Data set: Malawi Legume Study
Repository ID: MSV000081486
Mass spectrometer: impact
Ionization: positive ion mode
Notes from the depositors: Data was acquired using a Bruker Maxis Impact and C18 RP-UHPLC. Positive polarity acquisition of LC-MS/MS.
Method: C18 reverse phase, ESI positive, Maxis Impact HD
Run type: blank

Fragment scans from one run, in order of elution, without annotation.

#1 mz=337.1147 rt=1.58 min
major (above 25% of base peak): 109.098, 124.091, 163.033, 184.982, 196.998, 217.049, 220.023, 230.993, 237.027, 256.937, 260.042, 262.923, 279.953, 284.160, 291.036, 293.951, 296.874, 301.968, 308.905, 310.915, 312.915, 321.209, 321.254, 329.197, 331.216, 335.138, 335.223.

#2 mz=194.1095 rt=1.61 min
major (above 25% of base peak): 135.043, 165.140, 170.979, 182.066, 189.049. moderate (5-25%): 87.039, 102.949, 137.095, 146.005, 147.947, 152.939, 153.018, 162.988, 167.994, 177.007, 191.022, 192.042.

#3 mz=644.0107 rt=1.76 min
major (above 25% of base peak): 644.011. moderate (5-25%): 131.004, 143.053, 265.138, 284.878, 323.352, 330.798, 333.941, 387.020, 402.854, 405.019, 416.071, 451.858, 460.234, 472.795, 482.051, 483.181, 498.025, 503.730, 505.082, 507.048, 518.154, 520.705, 539.932, 554.703, 557.259, 570.028, 584.449.

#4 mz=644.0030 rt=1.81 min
major (above 25% of base peak): 644.010. moderate (5-25%): 496.665, 507.919, 523.278, 561.229, 601.962, 602.027, 606.122, 640.998. minor (below 5%): 255.065, 283.853, 323.348, 331.002, 337.100, 338.791, 384.987, 398.088, 403.293, 530.193, 542.916, 552.977, 556.082, 561.065, 582.890, 585.005, 586.375, 587.122, 619.893.

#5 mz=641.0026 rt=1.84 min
major (above 25% of base peak): 227.135, 271.988, 313.208, 322.231, 324.984, 325.959, 330.973, 331.214, 336.761, 338.102, 373.962, 398.903, 423.069, 454.008, 454.313, 458.862, 495.006, 497.806, 531.288, 540.995, 557.342, 574.435, 574.948, 597.090, 600.940, 606.488, 620.963, 622.019.

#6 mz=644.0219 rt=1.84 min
major (above 25% of base peak): 140.067, 168.981, 184.963, 230.051, 320.919, 371.039, 375.195, 381.052, 390.858, 392.229, 427.866, 471.204, 477.466, 490.919, 497.486, 523.574, 537.817, 554.180, 565.473, 568.436, 583.099, 594.282, 617.951, 622.209, 639.161.

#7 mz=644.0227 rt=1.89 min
major (above 25% of base peak): 285.820, 296.162, 336.979, 373.188, 396.338, 407.063, 408.058, 412.757, 426.914, 432.969, 434.471, 440.854, 452.841, 461.013, 492.756, 494.034, 506.891, 508.822, 523.894, 527.839, 529.905, 545.469, 580.001, 582.018, 611.264, 622.018, 641.016, 641.473.

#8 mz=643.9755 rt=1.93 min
major (above 25% of base peak): 178.967, 268.950, 275.152, 284.858, 332.059, 337.119, 341.232, 351.813, 373.240, 387.238, 388.725, 406.905, 443.658, 479.983, 500.862, 510.083, 518.461, 522.398, 527.406, 540.018, 546.449, 555.360, 559.445, 591.232, 596.528, 602.028, 602.826, 609.390.

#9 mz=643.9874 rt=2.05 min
major (above 25% of base peak): 149.059, 165.929, 175.081, 205.953, 234.993, 326.928, 352.798, 373.021, 386.332, 408.289, 412.928, 415.891, 425.261, 433.671, 451.015, 462.847, 486.983, 497.549, 510.019, 530.373, 540.000, 540.514, 546.249, 552.474, 570.479, 608.315, 636.928, 641.036.

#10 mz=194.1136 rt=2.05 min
major (above 25% of base peak): 194.117. moderate (5-25%): 87.044, 108.056, 133.062, 133.083, 135.045, 138.982, 140.046, 144.983, 170.979, 173.030, 174.988. minor (below 5%): 135.936.

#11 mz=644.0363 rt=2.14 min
major (above 25% of base peak): 184.978, 204.884, 247.004, 283.049, 288.930, 331.901, 370.945, 392.466, 416.861, 433.255, 440.010, 462.522, 473.290, 498.080, 500.066, 506.492, 507.454, 509.789, 522.829, 527.578, 532.478, 559.235, 563.618, 567.850, 582.092, 582.889, 612.146, 623.030.

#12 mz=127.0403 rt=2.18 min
major (above 25% of base peak): 84.961, 127.040. moderate (5-25%): 97.018, 114.027, 116.976. minor (below 5%): 108.046, 120.989.

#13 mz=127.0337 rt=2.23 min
major (above 25% of base peak): 84.959. moderate (5-25%): 102.945, 102.970, 109.046, 120.978.

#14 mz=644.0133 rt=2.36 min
major (above 25% of base peak): 644.010. moderate (5-25%): 207.056, 279.094, 289.928, 309.117, 335.793, 347.079, 420.912, 464.890, 471.571, 479.993, 482.969, 506.004, 517.836, 525.239, 526.234, 539.986, 550.746, 551.315, 582.434, 589.142, 592.255, 605.091, 636.357, 640.991. minor (below 5%): 462.937, 609.327, 635.020.

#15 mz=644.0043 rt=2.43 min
major (above 25% of base peak): 644.011. moderate (5-25%): 149.040, 173.046, 258.967, 266.258, 266.918, 306.982, 320.097, 374.916, 384.835, 397.184, 408.803, 440.759, 493.061, 495.358, 499.354, 500.818, 508.932, 520.569, 543.964, 556.972, 583.214, 598.139, 610.390, 640.847, 641.007, 641.239. minor (below 5%): 307.089.

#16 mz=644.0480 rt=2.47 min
major (above 25% of base peak): 83.018, 313.204, 396.252, 403.283, 452.154, 453.505, 507.075, 554.492, 641.004. moderate (5-25%): 250.949, 255.048, 260.925, 317.997, 341.236, 358.905, 403.177, 417.721, 422.925, 431.172, 442.478, 473.919, 497.999, 504.130, 507.369, 527.156, 558.873, 574.777, 640.333.

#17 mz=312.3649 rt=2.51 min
major (above 25% of base peak): 149.059, 312.363. moderate (5-25%): 79.054, 133.103, 157.122, 160.928, 164.160, 165.021, 167.048, 168.017, 209.116, 217.041, 237.028, 238.041, 249.020, 252.021, 252.047, 254.903, 265.220, 265.257, 279.953, 280.863, 282.160, 285.116, 286.184, 287.019, 291.083, 301.099.

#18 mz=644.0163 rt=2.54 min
major (above 25% of base peak): 644.009. moderate (5-25%): 237.084, 249.959, 260.944, 341.234, 359.245, 434.265, 456.496, 458.385, 475.509, 480.420, 484.865, 484.903, 492.418, 496.905, 498.927, 500.989, 511.010, 534.966, 536.624, 540.720, 555.424, 556.293, 560.831, 585.800, 588.720, 617.998, 634.887.

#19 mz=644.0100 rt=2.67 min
major (above 25% of base peak): 644.004. moderate (5-25%): 190.112, 197.061, 262.937, 275.997, 347.850, 355.209, 362.931, 374.934, 410.062, 435.061, 438.834, 455.053, 457.201, 462.411, 485.351, 490.995, 492.926, 494.962, 497.881, 519.520, 522.928, 547.331, 560.779, 609.332, 630.627, 636.126, 640.999.

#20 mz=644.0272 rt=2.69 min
major (above 25% of base peak): 194.978, 230.979, 242.949, 267.942, 283.133, 312.936, 315.053, 332.223, 338.906, 342.234, 342.972, 443.117, 450.901, 456.982, 464.676, 483.426, 508.318, 527.251, 528.004, 535.250, 543.138, 570.947, 583.072, 587.963, 593.401, 595.245, 622.031, 641.522.

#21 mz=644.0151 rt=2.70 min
major (above 25% of base peak): 644.012. moderate (5-25%): 136.921, 176.055, 215.061, 226.130, 231.883, 233.936, 235.041, 262.965, 320.053, 323.223, 336.914, 345.172, 377.261, 397.964, 417.508, 477.496, 484.429, 489.690, 498.919, 510.307, 545.012, 566.883, 580.781, 625.140, 625.497, 630.884, 642.338.

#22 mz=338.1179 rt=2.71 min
major (above 25% of base peak): 152.958, 174.035, 177.013, 195.102, 197.093, 209.236, 210.986, 217.066, 223.152, 233.962, 240.946, 250.977, 265.135, 272.824, 273.956, 290.132, 293.158, 294.132, 295.033, 299.936, 311.040, 313.203, 315.005, 320.125, 326.966, 328.938.

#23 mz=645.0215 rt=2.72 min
major (above 25% of base peak): 129.101, 149.064, 239.054, 242.964, 260.923, 286.915, 292.832, 303.183, 312.194, 321.982, 335.217, 377.947, 388.888, 423.716, 439.224, 447.162, 464.990, 502.946, 518.513, 532.166, 532.945, 548.805, 577.678, 589.938, 596.049, 603.106, 621.305, 645.015.

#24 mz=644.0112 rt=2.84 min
major (above 25% of base peak): 644.014. moderate (5-25%): 210.892, 218.994, 227.128, 244.959, 295.911, 296.239, 368.082, 368.810, 372.273, 375.861, 419.889, 431.378, 459.555, 475.189, 483.513, 492.296, 497.766, 498.388, 539.539, 542.998, 557.959, 569.575, 581.499, 590.084, 601.662, 602.015, 620.689.

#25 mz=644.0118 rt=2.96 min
major (above 25% of base peak): 644.010. moderate (5-25%): 100.040, 189.009, 265.020, 303.182, 313.373, 325.052, 330.026, 366.156, 406.864, 409.187, 419.429, 421.241, 433.461, 436.942, 441.029, 443.902, 489.121, 495.017, 505.807, 521.123, 534.166, 568.485, 579.411, 596.218, 602.027, 635.886, 641.027.

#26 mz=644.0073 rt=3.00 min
major (above 25% of base peak): 644.012. moderate (5-25%): 214.924, 264.914, 283.017, 295.959, 327.015, 330.876, 341.240, 349.041, 351.920, 368.900, 398.995, 434.997, 456.240, 490.070, 514.389, 536.743, 542.241, 552.150, 569.894, 577.051, 577.849, 595.181, 596.075, 603.304, 622.021, 640.587, 641.778.

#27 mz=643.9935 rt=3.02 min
major (above 25% of base peak): 84.080, 185.223, 294.050, 318.862, 319.070, 323.875, 354.951, 374.058, 374.886, 375.271, 390.948, 446.032, 451.052, 470.213, 477.097, 496.515, 536.885, 537.957, 554.896, 560.192, 562.226, 574.501, 581.219, 581.768, 614.589, 620.123, 637.447, 641.007.

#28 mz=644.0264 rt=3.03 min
major (above 25% of base peak): 129.051, 143.052, 224.959, 292.256, 296.200, 329.974, 336.056, 357.225, 367.010, 392.436, 440.867, 457.448, 466.382, 501.996, 512.953, 518.459, 524.895, 538.951, 539.057, 540.463, 540.564, 546.889, 557.087, 559.782, 617.918, 621.336, 623.017, 640.994.

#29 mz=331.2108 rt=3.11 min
major (above 25% of base peak): 331.207. moderate (5-25%): 149.058, 184.034, 259.959, 277.018, 286.980, 288.940, 289.934, 292.048, 306.152, 313.120, 329.195. minor (below 5%): 105.032, 138.091, 165.005, 170.962, 176.942, 177.080, 189.004, 203.046, 207.125, 251.961, 267.051, 276.940, 290.991, 309.078, 313.912, 315.125.

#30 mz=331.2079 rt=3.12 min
major (above 25% of base peak): 331.211. moderate (5-25%): 149.062, 185.002, 193.101, 236.902, 257.254, 266.269, 277.300, 285.171, 329.200. minor (below 5%): 131.052, 153.010, 153.978, 214.931, 239.209, 252.098, 252.861, 265.022, 267.049, 267.264, 281.057, 285.267, 288.930, 289.101, 300.063, 308.266, 315.124, 324.362.

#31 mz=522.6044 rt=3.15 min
major (above 25% of base peak): 118.000, 134.954, 162.921, 190.908, 197.011, 211.068, 215.024, 226.962, 233.075, 247.123, 254.008, 275.154, 288.224, 297.332, 298.349, 324.956, 358.949, 395.094, 401.002, 403.064, 413.946, 422.363, 427.010, 489.235, 490.934, 503.335, 504.951, 507.013.

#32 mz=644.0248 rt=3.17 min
major (above 25% of base peak): 216.845, 254.958, 283.260, 288.917, 290.870, 298.954, 307.097, 339.225, 392.878, 397.061, 440.054, 442.752, 453.381, 479.673, 502.033, 512.857, 514.456, 518.215, 523.428, 527.852, 538.410, 553.932, 554.897, 580.271, 583.022, 607.089, 612.206, 641.048.

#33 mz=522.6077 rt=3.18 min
major (above 25% of base peak): 116.071, 117.992, 129.961, 161.952, 168.864, 182.928, 211.021, 212.107, 235.068, 250.951, 271.850, 285.109, 299.351, 319.912, 324.991, 330.897, 362.880, 363.061, 386.959, 417.122, 430.061, 431.997, 432.866, 454.768, 470.314, 477.002, 507.999, 509.422.

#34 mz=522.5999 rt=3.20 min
major (above 25% of base peak): 522.598. moderate (5-25%): 270.319, 325.880, 429.096. minor (below 5%): 86.097, 150.001, 163.124, 223.049, 251.075, 321.013, 344.062, 344.276, 345.084, 363.387, 363.975, 364.853, 367.222, 386.994, 393.911, 397.365, 418.909, 435.145, 444.902, 474.518, 485.149, 489.980, 497.131, 516.041.

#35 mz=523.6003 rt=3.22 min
major (above 25% of base peak): 298.350, 523.603. moderate (5-25%): 181.082, 197.013, 208.129, 228.925, 237.019, 270.317, 275.154, 278.918, 280.936, 304.941, 305.844, 321.094, 340.299, 372.099, 372.735, 436.147, 439.998, 440.017, 441.078, 459.140, 474.950, 479.848, 498.998, 499.206, 502.568, 514.737.

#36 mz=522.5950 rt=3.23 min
major (above 25% of base peak): 522.600. minor (below 5%): 113.964, 167.018, 222.959, 225.054, 243.027, 245.068, 254.015, 270.930, 293.008, 307.147, 337.109, 338.177, 347.185, 354.052, 393.883, 413.277, 418.945, 449.982, 454.812, 457.496, 462.951, 465.129, 465.842, 475.998, 477.676, 488.017, 520.290.

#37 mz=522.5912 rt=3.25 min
major (above 25% of base peak): 522.597. moderate (5-25%): 298.351. minor (below 5%): 150.894, 166.961, 169.082, 213.030, 215.935, 217.001, 217.844, 221.953, 246.021, 252.104, 260.146, 270.312, 282.111, 296.337, 347.080, 353.990, 357.920, 373.062, 423.472, 429.653, 429.959, 434.934, 457.178, 467.925, 502.480, 505.135.

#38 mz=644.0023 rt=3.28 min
major (above 25% of base peak): 644.006. moderate (5-25%): 117.093, 151.053, 173.158, 188.910, 193.044, 268.963, 276.012, 309.230, 331.211, 333.172, 368.205, 383.014, 384.857, 396.924, 424.042, 433.168, 443.023, 443.999, 482.077, 538.660, 542.405, 557.967, 574.577, 600.060, 634.764, 640.367, 641.481.

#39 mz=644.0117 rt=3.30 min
major (above 25% of base peak): 644.012. moderate (5-25%): 160.927, 191.090, 221.043, 284.268, 287.902, 349.012, 387.892, 391.966, 396.894, 418.079, 424.866, 426.082, 481.970, 491.058, 510.923, 519.706, 529.799, 552.350, 552.936, 564.955, 578.482, 590.701, 599.001, 600.163, 622.025, 625.842, 637.537.

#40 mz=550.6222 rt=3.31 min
major (above 25% of base peak): 550.629. moderate (5-25%): 298.345. minor (below 5%): 90.994, 106.047, 159.027, 169.106, 249.954, 257.115, 299.352, 300.845, 306.369, 306.911, 307.913, 312.891, 318.949, 346.924, 360.273, 363.388, 377.077, 382.993, 404.833, 439.130, 439.998, 453.442, 464.161, 482.035, 507.037, 510.401.

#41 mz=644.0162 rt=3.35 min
major (above 25% of base peak): 164.017, 178.887, 258.798, 284.094, 287.120, 298.015, 298.075, 311.015, 318.890, 345.987, 351.845, 371.047, 379.355, 453.018, 456.403, 462.488, 499.078, 513.491, 532.768, 534.867, 552.524, 552.853, 583.012, 587.993, 593.368, 597.622, 607.133, 622.041.

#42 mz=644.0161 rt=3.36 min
major (above 25% of base peak): 644.013. moderate (5-25%): 185.042, 210.984, 249.907, 283.264, 289.156, 340.989, 355.211, 363.323, 394.319, 395.231, 402.050, 404.980, 454.393, 459.390, 485.160, 494.465, 512.875, 533.601, 566.309, 579.002, 600.493, 601.485, 605.056, 614.716, 634.549, 640.979, 641.501.

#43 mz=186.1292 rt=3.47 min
major (above 25% of base peak): 163.115. moderate (5-25%): 79.053, 93.037, 97.992, 102.936, 102.970, 117.978, 121.070, 121.102, 123.077, 127.096, 135.005, 136.087, 138.052, 143.081, 143.948, 143.994, 145.106, 153.962, 161.975, 162.997, 163.046, 164.050, 164.117, 181.097, 181.123, 182.135, 183.000.

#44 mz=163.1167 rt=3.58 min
major (above 25% of base peak): 137.054, 140.060, 149.064, 153.993, 163.120. moderate (5-25%): 84.960, 134.975, 150.150, 158.010.

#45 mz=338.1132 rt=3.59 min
major (above 25% of base peak): 147.113, 169.099, 174.996, 224.958, 228.884, 232.996, 245.052, 278.141, 285.985, 288.915, 289.082, 301.905, 303.185, 313.099, 322.020, 326.936, 331.217, 332.212, 333.009, 335.107. moderate (5-25%): 91.055, 127.019, 277.147, 314.214.

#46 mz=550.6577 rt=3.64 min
major (above 25% of base peak): 298.348. moderate (5-25%): 193.028, 235.164, 296.337, 298.283, 299.356, 300.345, 300.365, 300.848, 419.065, 425.940, 548.490.

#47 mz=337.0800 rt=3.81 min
major (above 25% of base peak): 159.036, 164.917, 174.076, 182.037, 186.066, 205.123, 209.173, 215.127, 224.054, 228.930, 237.024, 258.955, 261.116, 265.101, 265.127, 268.933, 269.110, 273.108, 296.166, 297.027, 300.128, 310.369, 312.745, 315.976, 323.035, 331.220, 332.212, 335.312.

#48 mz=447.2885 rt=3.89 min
major (above 25% of base peak): 447.292. moderate (5-25%): 100.022, 123.039, 154.018, 161.946, 173.080, 201.053, 221.094, 222.945, 228.240, 244.822, 287.008, 314.962, 320.067, 341.220, 359.234, 367.864, 376.684, 377.134, 380.069, 387.082, 398.915, 407.012, 423.186, 428.134, 434.891, 438.870, 445.687.

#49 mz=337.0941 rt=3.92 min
major (above 25% of base peak): 123.030, 132.926, 152.853, 152.892, 191.035, 195.989, 201.122, 246.081, 255.086, 256.999, 259.929, 269.004, 280.199, 284.957, 285.278, 288.037, 293.291, 295.060, 296.108, 301.994, 313.209, 316.301, 320.397, 321.212, 324.016, 331.212, 332.952, 335.171.

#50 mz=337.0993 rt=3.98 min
major (above 25% of base peak): 113.999, 216.062, 228.889, 243.050, 248.960, 253.112, 266.033, 272.098, 274.854, 277.102, 285.223, 289.147, 292.057, 294.186, 294.239, 299.098, 306.761, 309.916, 310.934, 315.162, 325.145, 326.723, 331.213, 331.977, 332.215, 335.177. moderate (5-25%): 105.035, 330.918.

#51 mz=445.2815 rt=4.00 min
major (above 25% of base peak): 445.278. moderate (5-25%): 119.008, 136.015, 176.953, 187.070, 199.011, 199.075, 207.052, 250.953, 259.064, 292.094, 335.185, 359.242, 361.071, 387.982, 389.904, 401.255, 405.084, 412.005, 412.037, 420.276, 421.479, 424.011, 424.092, 428.130, 429.358, 435.133, 443.266.
